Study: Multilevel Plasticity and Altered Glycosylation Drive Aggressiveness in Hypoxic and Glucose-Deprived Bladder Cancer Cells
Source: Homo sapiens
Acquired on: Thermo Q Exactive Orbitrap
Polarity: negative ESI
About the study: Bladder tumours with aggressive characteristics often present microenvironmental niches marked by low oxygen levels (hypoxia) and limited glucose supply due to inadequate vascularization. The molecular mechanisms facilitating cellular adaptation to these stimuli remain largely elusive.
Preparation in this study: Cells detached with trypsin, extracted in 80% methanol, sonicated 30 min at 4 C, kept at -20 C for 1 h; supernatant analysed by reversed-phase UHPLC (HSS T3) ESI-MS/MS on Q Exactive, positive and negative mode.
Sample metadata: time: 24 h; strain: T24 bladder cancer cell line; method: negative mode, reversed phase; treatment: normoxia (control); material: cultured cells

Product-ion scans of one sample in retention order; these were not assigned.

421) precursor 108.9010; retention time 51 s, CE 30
(53.017,9.5); (63.814,7.5); (63.961,9.5); (64.779,8.7); (70.381,8.0); (74.283,7.9); (96.272,9.2); (108.901,100.0)

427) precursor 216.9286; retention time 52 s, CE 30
(78.958,57.9); (96.921,4.3); (96.969,100.0); (168.043,7.1); (198.918,7.7)

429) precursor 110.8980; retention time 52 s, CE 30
(78.958,100.0); (110.898,14.1)

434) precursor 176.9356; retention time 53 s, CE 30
(78.958,100.0); (141.868,7.5); (158.925,28.2); (176.936,11.3)

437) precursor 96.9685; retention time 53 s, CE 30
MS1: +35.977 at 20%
(78.958,100.0); (96.969,12.0)

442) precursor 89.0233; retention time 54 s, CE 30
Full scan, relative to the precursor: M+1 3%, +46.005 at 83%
(71.013,3.3); (87.008,3.1); (89.023,100.0)

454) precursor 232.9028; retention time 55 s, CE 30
(78.958,40.0); (96.959,15.1); (96.969,100.0)

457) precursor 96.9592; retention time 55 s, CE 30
(78.958,100.0); (96.959,11.4)

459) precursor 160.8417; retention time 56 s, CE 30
(129.894,0.6); (160.842,100.0)

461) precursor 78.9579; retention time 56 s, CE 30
(78.918,0.8); (78.958,100.0); (78.979,0.6)

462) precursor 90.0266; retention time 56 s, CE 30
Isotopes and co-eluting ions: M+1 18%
(50.785,1.2); (56.452,1.3); (72.016,2.1); (74.916,1.4); (76.565,1.4); (90.027,100.0)

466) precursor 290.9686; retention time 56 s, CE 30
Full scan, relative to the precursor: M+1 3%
(78.958,100.0); (94.924,13.2); (96.969,91.3); (120.969,4.7); (136.917,17.2); (154.928,45.3); (158.924,13.0); (174.980,12.4); (192.991,9.6); (290.969,21.6)

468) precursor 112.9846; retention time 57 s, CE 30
(68.995,100.0)

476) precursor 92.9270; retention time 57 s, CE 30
(56.494,1.6); (76.953,1.5); (85.590,1.7); (92.927,100.0)

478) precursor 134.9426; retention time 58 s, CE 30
(75.008,9.5); (78.958,29.7); (92.024,96.7); (96.969,100.0)

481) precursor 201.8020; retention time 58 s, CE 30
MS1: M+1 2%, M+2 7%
(164.836,100.0); (166.833,26.3); (201.802,45.7)

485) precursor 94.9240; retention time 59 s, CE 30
(79.956,2.3); (94.924,100.0)

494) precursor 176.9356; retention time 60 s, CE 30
(78.958,100.0); (141.867,10.3); (158.925,23.9); (176.936,12.5)

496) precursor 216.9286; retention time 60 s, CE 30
(78.958,53.5); (96.959,81.5); (96.969,100.0); (198.918,5.6)

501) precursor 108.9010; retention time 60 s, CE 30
(57.824,16.9); (59.411,17.7); (60.869,17.5); (67.085,17.5); (67.802,21.5); (67.985,24.6); (108.901,100.0)

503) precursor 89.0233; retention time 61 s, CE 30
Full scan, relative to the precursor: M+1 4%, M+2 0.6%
(55.905,1.1); (66.024,1.0); (69.972,1.2); (71.013,2.9); (87.007,1.8); (89.023,100.0)

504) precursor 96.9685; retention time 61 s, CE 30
(78.958,100.0); (96.969,11.4)

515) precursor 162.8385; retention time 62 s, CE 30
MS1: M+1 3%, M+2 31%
(89.023,0.7); (162.839,100.0)

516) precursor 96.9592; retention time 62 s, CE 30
(78.958,100.0); (96.959,37.4)

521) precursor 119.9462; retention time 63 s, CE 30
(61.987,100.0)

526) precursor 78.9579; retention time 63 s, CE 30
(78.958,100.0)

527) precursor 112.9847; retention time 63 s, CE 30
(68.995,100.0)

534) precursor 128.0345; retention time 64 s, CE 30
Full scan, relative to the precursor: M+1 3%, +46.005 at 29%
(54.187,9.5); (61.754,8.2); (62.293,7.9); (68.738,9.2); (72.129,9.2); (81.502,9.3); (81.662,10.6); (108.693,11.4); (113.045,10.1); (128.035,100.0)

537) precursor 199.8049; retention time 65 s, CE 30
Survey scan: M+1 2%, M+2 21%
(162.839,100.0); (164.836,87.7); (199.805,63.3)

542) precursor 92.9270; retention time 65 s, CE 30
(51.996,1.8); (72.770,1.6); (78.657,2.0); (92.927,100.0)

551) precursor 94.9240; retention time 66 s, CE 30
(54.332,2.9); (55.143,2.6); (61.805,3.4); (65.752,3.0); (82.606,3.7); (94.924,100.0)

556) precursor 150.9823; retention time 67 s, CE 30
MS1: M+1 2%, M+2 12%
(63.002,42.7); (92.927,42.5); (106.956,4.7); (106.992,100.0); (122.952,4.9); (136.016,37.0)

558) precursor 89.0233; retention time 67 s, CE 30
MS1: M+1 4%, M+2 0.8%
(57.072,1.1); (71.013,2.4); (87.008,1.6); (89.023,100.0)

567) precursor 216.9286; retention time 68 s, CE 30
(78.958,58.7); (96.959,87.3); (96.969,100.0); (127.869,31.1); (154.898,11.8); (159.859,21.0); (165.042,4.1); (170.894,8.5)

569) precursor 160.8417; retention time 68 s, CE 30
(125.872,2.4); (160.842,100.0)

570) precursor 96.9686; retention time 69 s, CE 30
(78.958,100.0); (96.969,11.7)

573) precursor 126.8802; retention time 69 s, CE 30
(53.883,5.3); (54.562,5.9); (58.564,5.7); (68.562,5.8); (80.368,6.6); (118.502,6.2); (126.880,100.0)

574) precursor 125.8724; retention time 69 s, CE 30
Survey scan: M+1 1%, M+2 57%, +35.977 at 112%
(53.167,11.2); (66.904,11.6); (112.373,12.7); (119.239,15.8); (122.893,20.3); (125.873,100.0)

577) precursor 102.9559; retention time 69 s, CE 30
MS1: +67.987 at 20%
(55.378,40.1); (63.677,42.3); (65.155,38.4); (69.209,43.1); (74.024,100.0); (75.560,43.7); (87.924,48.1); (89.587,51.8)

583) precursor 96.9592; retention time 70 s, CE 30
(78.958,100.0); (96.959,34.2)

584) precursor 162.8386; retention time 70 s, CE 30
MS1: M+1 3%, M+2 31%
(125.873,1.1); (127.869,1.3); (162.839,100.0)

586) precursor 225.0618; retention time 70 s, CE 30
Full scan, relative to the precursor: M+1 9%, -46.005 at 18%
(78.958,100.0); (80.964,30.9); (89.023,15.8); (96.968,15.5); (144.909,61.2); (165.037,25.5); (178.834,66.2); (179.056,58.1); (186.866,22.1); (188.863,84.5)

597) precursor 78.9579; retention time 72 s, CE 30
(78.958,100.0)

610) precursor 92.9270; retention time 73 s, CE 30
(55.538,5.1); (59.088,6.1); (61.742,6.2); (79.438,6.5); (92.927,100.0)

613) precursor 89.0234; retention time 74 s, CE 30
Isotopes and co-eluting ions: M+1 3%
(71.013,2.4); (87.008,1.6); (89.023,100.0)

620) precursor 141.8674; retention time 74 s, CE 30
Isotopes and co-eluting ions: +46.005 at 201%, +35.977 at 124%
(52.717,8.4); (58.868,8.6); (64.602,8.6); (66.037,9.9); (88.462,9.3); (93.486,10.1); (95.683,8.8); (98.385,8.8); (123.901,16.0); (141.868,100.0)

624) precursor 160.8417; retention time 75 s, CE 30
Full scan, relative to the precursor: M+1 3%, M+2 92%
(125.872,2.1); (160.842,100.0)

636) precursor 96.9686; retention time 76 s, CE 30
(78.958,100.0); (96.968,10.6)

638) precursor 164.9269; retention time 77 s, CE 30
(89.023,100.0)

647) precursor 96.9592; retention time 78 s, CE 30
(78.958,100.0); (96.959,42.5)

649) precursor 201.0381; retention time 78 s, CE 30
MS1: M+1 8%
(89.023,100.0)

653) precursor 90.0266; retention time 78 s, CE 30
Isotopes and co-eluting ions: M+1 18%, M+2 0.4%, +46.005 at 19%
(65.034,1.3); (72.016,3.0); (90.027,100.0)

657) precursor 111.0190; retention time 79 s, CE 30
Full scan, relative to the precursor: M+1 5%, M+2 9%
(53.083,4.0); (56.140,4.9); (59.518,4.2); (78.958,25.5); (87.294,4.1); (92.629,6.4); (111.019,100.0)

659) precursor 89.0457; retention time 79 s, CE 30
(71.013,87.6); (85.395,34.8); (87.008,100.0)

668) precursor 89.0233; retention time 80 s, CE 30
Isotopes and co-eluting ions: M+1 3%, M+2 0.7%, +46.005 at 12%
(56.425,1.3); (58.720,1.4); (62.488,1.3); (66.388,1.3); (67.973,1.4); (71.013,2.3); (89.023,100.0)

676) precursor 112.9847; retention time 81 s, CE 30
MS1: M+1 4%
(68.995,100.0)

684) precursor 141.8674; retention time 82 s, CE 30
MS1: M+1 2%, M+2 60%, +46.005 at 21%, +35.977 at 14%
(57.021,5.9); (61.051,6.3); (110.088,6.5); (118.876,7.2); (123.901,13.2); (141.867,100.0)

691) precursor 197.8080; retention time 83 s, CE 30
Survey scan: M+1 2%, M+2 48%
(61.987,10.0); (103.919,9.5); (122.893,6.8); (123.901,9.9); (130.087,12.9); (153.900,4.9); (160.842,33.9); (162.839,100.0); (197.808,44.1)

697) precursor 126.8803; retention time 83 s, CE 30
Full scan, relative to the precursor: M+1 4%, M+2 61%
(52.665,4.1); (53.544,3.5); (82.665,3.5); (101.331,3.5); (126.880,100.0)

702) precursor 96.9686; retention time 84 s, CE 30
(78.958,100.0); (96.968,12.1)

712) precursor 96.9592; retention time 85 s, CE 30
(78.958,100.0); (96.959,48.2)

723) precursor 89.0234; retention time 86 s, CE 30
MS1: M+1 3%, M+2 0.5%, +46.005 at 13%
(71.013,5.2); (87.008,2.1); (89.023,100.0)

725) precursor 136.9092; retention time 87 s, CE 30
(78.958,5.8); (92.919,100.0); (93.033,22.7)

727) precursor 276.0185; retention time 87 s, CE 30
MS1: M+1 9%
(87.924,9.1); (102.948,18.4); (103.919,24.7); (130.087,9.9); (181.897,11.5); (186.022,100.0); (204.034,8.8); (230.012,12.4); (248.023,36.8)

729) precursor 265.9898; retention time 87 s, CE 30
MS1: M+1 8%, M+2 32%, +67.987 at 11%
(92.919,4.3); (122.893,10.2); (130.087,4.9); (134.047,10.4); (135.031,100.0); (219.846,31.1); (219.984,61.3); (237.995,16.2)

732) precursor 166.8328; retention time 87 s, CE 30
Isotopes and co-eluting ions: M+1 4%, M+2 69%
(61.987,9.0); (78.958,8.8); (113.103,4.3); (125.129,4.7); (138.928,54.1); (162.137,5.4); (165.024,7.3); (166.833,100.0)

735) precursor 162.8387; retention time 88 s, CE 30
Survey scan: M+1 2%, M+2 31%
(162.839,100.0)

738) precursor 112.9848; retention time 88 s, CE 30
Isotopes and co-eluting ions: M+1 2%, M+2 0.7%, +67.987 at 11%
(68.995,100.0)

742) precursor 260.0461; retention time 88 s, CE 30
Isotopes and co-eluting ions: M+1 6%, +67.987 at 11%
(78.958,5.8); (90.970,7.1); (130.086,100.0); (157.890,6.0); (165.024,9.0); (221.843,34.5); (223.840,44.5); (230.035,14.2); (232.051,27.4); (260.046,53.4)

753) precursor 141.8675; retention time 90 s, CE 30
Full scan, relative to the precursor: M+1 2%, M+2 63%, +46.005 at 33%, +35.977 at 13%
(63.518,5.6); (64.180,5.4); (73.565,6.0); (85.089,5.8); (89.339,6.4); (93.532,7.3); (119.313,6.0); (123.901,26.3); (141.868,100.0)

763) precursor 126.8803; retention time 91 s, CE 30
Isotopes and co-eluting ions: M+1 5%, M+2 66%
(50.936,2.4); (93.124,2.9); (102.889,2.9); (108.006,3.2); (126.880,100.0)

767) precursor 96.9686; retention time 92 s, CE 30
(78.958,100.0); (96.968,11.4)

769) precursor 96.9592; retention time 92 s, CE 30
(78.958,100.0); (96.959,50.7)

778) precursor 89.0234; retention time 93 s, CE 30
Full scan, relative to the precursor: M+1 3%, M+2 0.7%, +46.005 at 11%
(53.111,1.1); (71.013,5.3); (71.282,1.1); (78.754,1.1); (87.008,2.9); (89.023,100.0)

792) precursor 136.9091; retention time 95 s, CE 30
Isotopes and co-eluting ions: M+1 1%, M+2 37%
(92.919,100.0); (93.034,15.2)

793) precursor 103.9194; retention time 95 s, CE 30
(52.010,3.9); (73.028,6.7); (74.023,6.0); (103.919,100.0)

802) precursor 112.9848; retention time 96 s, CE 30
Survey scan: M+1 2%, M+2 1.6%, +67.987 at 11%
(68.995,100.0)

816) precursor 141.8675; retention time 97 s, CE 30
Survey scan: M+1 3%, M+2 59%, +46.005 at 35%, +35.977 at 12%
(64.953,2.8); (81.974,3.1); (123.901,7.3); (141.868,100.0)

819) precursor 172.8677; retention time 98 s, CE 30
(128.877,100.0); (131.082,4.8); (154.947,13.1)

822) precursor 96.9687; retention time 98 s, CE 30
(78.958,100.0); (96.968,11.8)

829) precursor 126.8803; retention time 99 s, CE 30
(55.017,3.2); (57.815,3.0); (58.556,2.8); (80.462,3.9); (92.628,4.5); (100.731,3.7); (108.744,3.6); (112.594,3.3); (117.222,3.2); (126.880,100.0)

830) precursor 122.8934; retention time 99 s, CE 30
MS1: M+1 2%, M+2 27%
(50.033,9.7); (78.997,66.3); (79.956,14.7); (87.924,16.1); (94.992,11.5); (95.013,20.3); (122.893,100.0)

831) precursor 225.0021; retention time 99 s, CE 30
(61.987,41.7); (80.964,33.7); (103.919,17.7); (104.927,100.0); (135.006,57.1); (144.909,55.2); (163.001,21.4); (178.834,15.4); (178.996,51.4); (206.991,20.5)

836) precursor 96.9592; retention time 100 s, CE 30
(78.958,100.0); (96.959,56.5)

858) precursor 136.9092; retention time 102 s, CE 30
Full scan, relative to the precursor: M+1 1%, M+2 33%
(92.919,100.0); (93.034,16.3)

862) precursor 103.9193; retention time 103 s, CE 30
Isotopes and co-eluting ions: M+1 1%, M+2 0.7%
(53.036,2.7); (54.492,3.3); (61.486,3.5); (72.008,4.4); (102.291,3.7); (103.919,100.0)

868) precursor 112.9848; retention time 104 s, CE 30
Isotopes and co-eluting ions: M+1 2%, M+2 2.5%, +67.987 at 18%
(68.995,100.0)

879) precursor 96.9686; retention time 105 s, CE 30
(78.958,100.0); (96.968,11.5)

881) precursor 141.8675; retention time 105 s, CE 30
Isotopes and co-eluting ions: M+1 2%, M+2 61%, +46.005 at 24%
(55.904,2.9); (99.943,3.5); (123.901,16.5); (141.868,100.0)

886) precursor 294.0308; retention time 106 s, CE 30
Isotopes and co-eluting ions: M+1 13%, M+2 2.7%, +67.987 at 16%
(61.987,23.3); (127.966,64.5); (136.910,18.1); (136.932,14.1); (147.045,30.7); (164.072,64.0); (164.926,16.8); (165.010,16.9); (173.972,100.0); (294.032,70.9)

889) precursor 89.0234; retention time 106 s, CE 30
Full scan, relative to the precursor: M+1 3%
(53.167,1.1); (59.306,1.1); (71.013,4.5); (87.008,2.2); (89.023,100.0)

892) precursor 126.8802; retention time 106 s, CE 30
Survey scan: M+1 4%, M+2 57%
(52.575,2.6); (56.825,2.9); (65.235,3.6); (96.569,3.3); (98.728,3.7); (123.469,3.4); (126.880,100.0)

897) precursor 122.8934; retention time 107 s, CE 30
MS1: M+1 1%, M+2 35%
(65.001,7.2); (78.997,68.2); (79.956,14.9); (79.974,9.4); (87.924,20.1); (94.992,18.7); (95.013,15.1); (122.894,100.0)

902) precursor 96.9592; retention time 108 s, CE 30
(78.958,100.0); (96.959,57.9)

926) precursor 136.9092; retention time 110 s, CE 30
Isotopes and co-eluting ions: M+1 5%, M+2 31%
(92.919,100.0); (93.033,13.5)

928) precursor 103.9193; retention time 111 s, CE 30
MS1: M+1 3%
(51.014,2.8); (80.927,3.4); (87.924,8.4); (103.919,100.0)

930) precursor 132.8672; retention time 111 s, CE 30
(71.013,7.6); (78.958,4.1); (96.969,18.9); (115.003,16.0); (132.867,100.0)

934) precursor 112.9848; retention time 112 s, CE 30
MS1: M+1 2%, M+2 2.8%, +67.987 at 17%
(68.995,100.0)

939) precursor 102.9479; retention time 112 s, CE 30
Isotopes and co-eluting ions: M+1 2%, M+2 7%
(57.073,13.8); (87.924,100.0)

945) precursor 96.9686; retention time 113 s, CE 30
(78.958,100.0); (96.968,12.0)
